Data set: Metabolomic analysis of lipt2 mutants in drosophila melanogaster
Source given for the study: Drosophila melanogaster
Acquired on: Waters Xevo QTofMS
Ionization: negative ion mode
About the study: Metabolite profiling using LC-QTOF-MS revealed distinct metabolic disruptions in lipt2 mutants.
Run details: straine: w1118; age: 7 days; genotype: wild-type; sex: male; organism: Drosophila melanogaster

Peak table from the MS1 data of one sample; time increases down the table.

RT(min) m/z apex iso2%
18.81 263.040 3.5e0 -
18.81 211.918 3.0e0 -
18.82 179.008 5.1e0 -
18.82 316.716 3.0e0 -
18.84 192.960 1.3e1 -
18.84 244.961 6.3e0 -
18.84 60.023 2.0e0 -
18.85 192.876 1.4e1 -
18.85 72.947 9.1e0 -
18.85 176.978 3.0e0 -
18.87 223.014 5.1e0 -
18.88 118.928 1.6e1 -
18.88 118.971 1.3e1 -
18.88 120.926 8.1e0 -
18.88 231.975 7.1e0 -
18.88 196.883 5.1e0 -
18.88 316.716 3.0e0 -
18.89 299.009 6.1e0 -
18.89 125.043 4.1e0 -
18.89 96.926 4.1e0 -
18.91 114.058 4.0e0 -
18.92 72.945 1.4e1 -
18.92 235.965 6.1e0 -
18.92 156.102 4.5e0 -
18.92 173.970 3.0e0 -
18.92 193.869 2.0e0 -
18.93 118.966 1.1e1 -
18.94 172.832 1.5e1 -
18.94 119.038 1.3e1 -
18.94 168.840 8.6e0 -
18.95 202.982 1.2e1 -
18.95 128.958 8.1e0 -
18.96 238.990 5.1e0 -
18.98 134.943 1.9e1 -
18.98 118.932 1.8e1 -
18.98 112.895 7.1e0 -
18.98 201.094 3.0e0 -
18.98 282.822 2.0e0 -
18.99 194.953 7.2e0 -
18.99 114.932 7.1e0 -
18.99 119.029 6.1e0 -
19.00 170.835 2.6e1 -
19.02 336.686 5.1e0 -
19.03 192.958 1.8e1 -
19.03 162.840 8.1e0 -
19.03 144.868 6.1e0 -
19.03 340.760 3.0e0 -
19.03 125.874 2.0e0 -
19.05 160.843 9.1e0 -
19.05 96.925 4.1e0 -
19.06 118.935 1.5e1 -
19.06 195.807 1.0e1 -
19.07 197.809 1.4e1 -
19.07 161.840 8.1e0 -
19.08 94.926 2.7e1 -
19.09 142.976 1.6e1 -
19.10 200.094 2.0e1 -
19.12 172.834 2.0e1 -
19.12 225.935 6.4e0 -
19.12 243.899 5.1e0 -
19.13 168.840 2.0e1 -
19.14 184.831 1.3e1 -
19.14 204.090 3.0e0 -
19.14 141.873 3.0e0 -
19.14 208.873 2.0e0 -
19.15 314.728 3.0e0 -
19.16 134.893 1.2e1 -
19.16 214.945 3.0e0 -
19.17 328.892 3.2e0 -
19.17 336.691 3.0e0 -
19.19 217.047 2.9e1 -
19.19 219.859 1.3e1 -
19.19 182.837 1.0e1 -
19.19 202.985 8.1e0 -
19.19 143.873 3.0e0 -
19.20 196.878 6.1e0 -
19.20 112.989 6.1e0 -
19.21 219.042 1.2e1 -
19.21 120.929 8.1e0 -
19.21 158.987 7.1e0 -
19.21 164.835 7.1e0 -
19.22 118.974 1.2e1 -
19.23 70.948 3.0e1 -
19.23 197.811 2.0e1 -
19.23 178.934 8.1e0 -
19.23 142.017 6.9e0 -
19.23 196.878 6.1e0 -
19.23 185.879 3.0e0 -
19.23 189.962 3.0e0 -
19.23 60.023 2.0e0 -
19.24 200.097 2.1e1 -
19.24 245.897 3.0e0 -
19.24 636.492 2.0e0 -
19.26 144.872 1.0e1 -
19.26 102.957 9.1e0 -
19.26 322.964 3.0e0 -
19.27 118.932 1.5e1 -
19.28 94.925 2.7e1 -
19.29 274.968 3.0e0 -
19.30 168.915 1.0e1 -
19.30 170.909 7.0e0 -
19.31 170.832 2.4e1 -
19.31 112.896 1.6e1 -
19.31 219.045 1.1e1 -
19.31 174.830 1.0e1 -
19.33 74.940 7.1e0 -
19.33 176.826 4.1e0 -
19.34 132.944 2.8e1 -
19.34 200.101 2.3e1 -
19.34 314.732 3.0e0 -
19.35 72.945 3.0e1 -
19.35 202.096 1.6e1 -
19.35 158.988 8.9e0 -
19.36 119.034 1.1e1 -
19.36 112.984 6.1e0 -
19.37 170.836 1.8e1 -
19.40 168.839 1.4e1 -
19.40 121.020 2.0e0 -
19.41 134.943 1.3e1 -
19.41 291.980 5.1e0 -
19.41 288.889 3.0e0 -
19.41 205.834 3.0e0 -
19.42 159.846 7.1e0 -
19.43 181.075 1.7e1 -
19.44 168.839 1.4e1 -
19.44 182.836 1.3e1 -
19.44 358.734 4.1e0 -
19.44 224.825 4.1e0 -
19.44 226.819 3.0e0 -
19.46 217.005 2.1e1 -
19.47 92.929 3.5e1 -
19.47 264.842 3.0e0 -
19.48 168.914 6.3e0 -
19.48 330.700 5.1e0 -
19.49 127.000 3.0e1 -
19.49 118.933 1.9e1 -
19.49 174.830 9.1e0 -
19.49 144.873 8.1e0 -
19.50 162.840 1.3e1 -
19.50 221.854 1.1e1 -
19.54 170.836 2.3e1 -
19.54 112.987 6.1e0 -
19.55 102.958 9.3e0 -
19.56 160.849 7.9e0 -
19.57 158.937 8.9e0 -
19.58 117.928 1.9e1 -
19.58 274.031 4.1e0 -
19.59 158.992 1.5e1 -
19.59 238.998 4.1e0 -
19.61 291.988 8.1e0 -
19.61 114.059 5.1e0 -
19.61 252.827 2.0e0 -
19.62 200.101 1.3e1 -
19.62 197.805 1.2e1 -
19.62 182.835 1.0e1 -
19.62 352.956 4.4e0 -
19.63 202.987 1.0e1 -
19.63 314.725 4.1e0 -
19.66 116.973 3.6e1 -
19.66 168.848 1.1e1 -
19.66 170.908 1.0e1 -
19.68 172.828 1.1e1 -
19.69 315.003 3.0e0 -
19.69 165.914 3.0e0 -
19.70 112.897 9.1e0 -
19.70 178.940 5.1e0 -
19.71 157.997 1.1e1 -
19.71 161.846 6.1e0 -
19.71 159.846 4.1e0 -
19.73 128.959 1.1e1 -
19.73 194.876 8.1e0 -
19.73 219.040 8.1e0 -
19.75 217.048 3.2e1 -
19.75 134.945 1.7e1 -
19.75 114.934 7.1e0 -
19.75 91.004 2.0e0 -
19.76 201.951 4.1e0 -
19.76 183.077 2.0e0 -
19.77 92.925 2.5e1 -
19.78 216.926 1.0e1 -
19.78 194.956 6.1e0 -
19.78 291.985 6.1e0 -
19.79 102.958 9.1e0 -
19.79 254.965 5.1e0 -
19.80 127.003 3.8e1 -
19.80 168.842 1.3e1 -
19.82 218.917 7.1e0 -
19.82 120.933 6.1e0 -
19.83 112.988 1.1e1 -
19.83 231.974 7.1e0 -
19.83 144.977 6.1e0 -
19.84 756.587 4.1e0 -
19.85 231.981 5.1e0 -
19.86 157.990 7.1e0 -
19.86 142.022 6.3e0 -
19.86 267.951 5.1e0 -
19.87 217.003 3.3e1 -
19.89 312.925 6.1e0 -
19.89 160.840 5.1e0 -
19.89 242.786 3.0e0 -
19.90 221.845 9.1e0 -
19.91 60.016 3.0e0 -
19.92 102.953 8.1e0 -
